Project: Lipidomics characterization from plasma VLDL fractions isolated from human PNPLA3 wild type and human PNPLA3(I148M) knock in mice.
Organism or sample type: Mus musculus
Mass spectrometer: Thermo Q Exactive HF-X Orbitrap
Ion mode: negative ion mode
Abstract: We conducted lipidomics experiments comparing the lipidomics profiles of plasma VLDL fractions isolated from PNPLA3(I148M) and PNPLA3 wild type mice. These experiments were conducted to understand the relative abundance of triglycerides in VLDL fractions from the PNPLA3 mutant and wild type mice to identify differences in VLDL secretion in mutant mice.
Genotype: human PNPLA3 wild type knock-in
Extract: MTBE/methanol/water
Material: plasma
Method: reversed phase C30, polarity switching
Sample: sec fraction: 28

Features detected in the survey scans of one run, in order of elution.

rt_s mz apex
1008 249.002 3.3e5
1008 356.901 1.2e5
1008 701.585 1.0e5
1008 1029.873 7.3e4
1009 348.870 3.1e5
1009 249.120 9.2e4
1010 728.561 2.0e5
1010 237.076 9.5e4
1011 301.115 9.5e4
1012 248.829 1.2e5
1012 762.603 7.5e4
1012 844.665 3.2e5
1012 872.581 1.3e5
1012 472.936 8.2e4
1013 372.127 1.2e5
1013 743.596 8.0e4
1014 590.898 7.2e4
1015 225.897 7.8e4
1016 818.631 1.1e5
1016 231.048 9.9e4
1016 249.214 8.2e4
1018 704.561 1.5e5
1018 664.590 9.6e4
1018 248.730 9.6e4
1018 315.082 9.4e4
1018 802.563 8.5e4
1018 358.087 8.3e4
1019 732.581 1.4e5
1019 486.952 1.0e5
1019 658.820 7.7e4
1019 798.608 1.6e5
1019 540.858 1.5e5
1019 536.864 1.5e5
1019 582.909 9.8e4
1019 492.856 9.0e4
1019 247.795 8.7e4
1019 554.939 8.5e4
1019 556.501 8.4e4
1019 852.965 8.3e4
1019 262.124 8.2e4
1019 508.894 7.7e4
1019 537.527 7.5e4
1020 504.901 3.3e5
1020 369.103 1.9e5
1020 807.609 1.6e5
1020 214.670 9.7e4
1020 458.895 9.2e4
1020 385.135 8.1e4
1020 513.452 7.6e4
1020 317.966 7.3e4
1021 502.904 2.8e5
1021 868.646 2.4e5
1021 847.648 1.9e5
1021 427.972 1.8e5
1021 468.942 1.8e5
1021 455.152 1.7e5
1021 940.689 1.7e5
1021 554.874 1.6e5
1021 550.945 1.1e5
1021 457.167 1.1e5
1021 514.922 1.1e5
1021 208.073 1.1e5
1021 987.635 1.1e5
1021 772.959 1.0e5
1021 456.899 9.5e4
1021 731.622 9.0e4
1021 777.636 8.7e4
1021 504.877 7.6e4
1022 516.919 2.6e5
1022 506.897 2.2e5
1022 467.448 2.2e5
1022 499.436 2.0e5
1022 214.419 1.9e5
1022 470.939 1.8e5
1022 1061.640 1.6e5
1022 214.425 1.3e5
1022 466.945 9.9e4
1022 586.839 8.6e4
1022 769.572 7.9e4
1023 527.467 2.6e5
1023 793.630 2.1e5
1023 482.958 1.6e5
1023 543.028 1.0e5
1023 709.648 1.0e5
1023 624.859 8.9e4
1024 518.916 2.5e5
1024 218.078 9.6e4
1024 294.179 9.4e4
1024 874.668 9.2e4
1024 522.910 7.7e4
1024 542.855 7.6e4
1024 214.676 7.3e4
1025 325.184 9.9e4
1025 239.903 8.5e4
1026 860.640 3.0e5
1026 248.729 1.2e5
1027 287.070 1.2e5
1027 638.574 9.4e4
1027 500.439 8.7e4
1027 262.990 8.2e4
1027 399.150 7.3e4
1028 248.949 2.2e5
1028 769.624 1.2e5
1028 762.604 7.5e4
1028 245.989 7.5e4
1028 249.006 3.5e5
1028 346.872 2.9e5
1028 690.606 2.0e5
1028 693.653 1.3e5
1028 616.870 1.0e5
1028 560.877 9.0e4
1028 331.113 8.6e4
1028 203.021 8.4e4
1028 235.919 8.0e4
1029 754.577 3.2e5
1029 453.432 1.8e5
1029 758.593 8.8e4
1029 304.914 8.7e4
1029 342.053 8.5e4
1029 830.593 8.5e4
1029 358.086 8.1e4
1029 356.120 7.9e4
1031 248.937 1.4e5
1031 756.946 8.6e4
1031 840.948 7.3e4
1032 834.625 2.7e5
1032 922.661 1.7e5
1032 848.580 1.3e5
1032 576.883 9.7e4
1032 876.679 8.8e4
1032 455.412 8.4e4
1032 428.102 7.6e4
1033 806.609 2.0e5
1033 346.997 9.0e4
1033 353.955 8.0e4
1034 844.645 2.7e5
1034 481.463 2.2e5
1034 690.956 1.1e5
1034 583.531 1.1e5
1034 386.130 1.0e5
1034 250.160 1.0e5
1034 345.983 8.1e4
1034 337.906 7.9e4
1034 207.921 7.5e4
1034 967.636 1.6e5
1034 219.098 7.3e4
1035 771.638 1.8e5
1035 243.060 1.1e5
1035 399.150 1.1e5
1035 344.091 1.1e5
1035 1035.625 1.0e5
1035 208.073 9.6e4
1035 821.633 9.4e4
1035 383.119 9.4e4
1036 248.997 2.9e5
1036 772.959 1.3e5
1036 472.936 1.2e5
1036 528.470 1.1e5
1036 848.652 9.6e4
1036 207.915 9.2e4
1036 642.808 8.1e4
1037 511.474 1.3e5
1037 534.932 9.6e4
1037 914.674 7.9e4
1038 249.010 1.7e5
1038 244.107 7.8e4
1039 248.940 3.0e5
1039 375.164 7.8e4
1040 314.109 7.2e4
1041 249.002 3.2e5
1041 664.590 8.8e4
1041 824.580 7.5e4
1042 248.831 1.2e5
1044 896.646 1.9e5
1044 301.115 1.1e5
1044 731.623 8.1e4
1045 762.603 7.2e4
1046 860.689 1.5e5
1046 396.891 8.3e4
1046 537.526 7.6e4
1047 701.585 1.1e5
1047 710.631 8.1e4
1048 212.911 3.3e5
1049 859.687 3.5e5
1050 219.098 7.5e4
1050 719.587 8.7e4
1051 288.936 7.2e4
1053 257.126 8.2e4
1053 346.998 7.8e4
1054 249.006 3.5e5
1054 514.894 9.7e4
1054 482.467 8.8e4
1055 356.901 8.0e4
1056 225.897 9.9e4
1056 640.810 9.8e4
1056 830.598 7.6e4
1056 500.907 7.4e4
1056 610.843 7.3e4
1057 782.609 1.7e5
1058 756.946 1.4e5
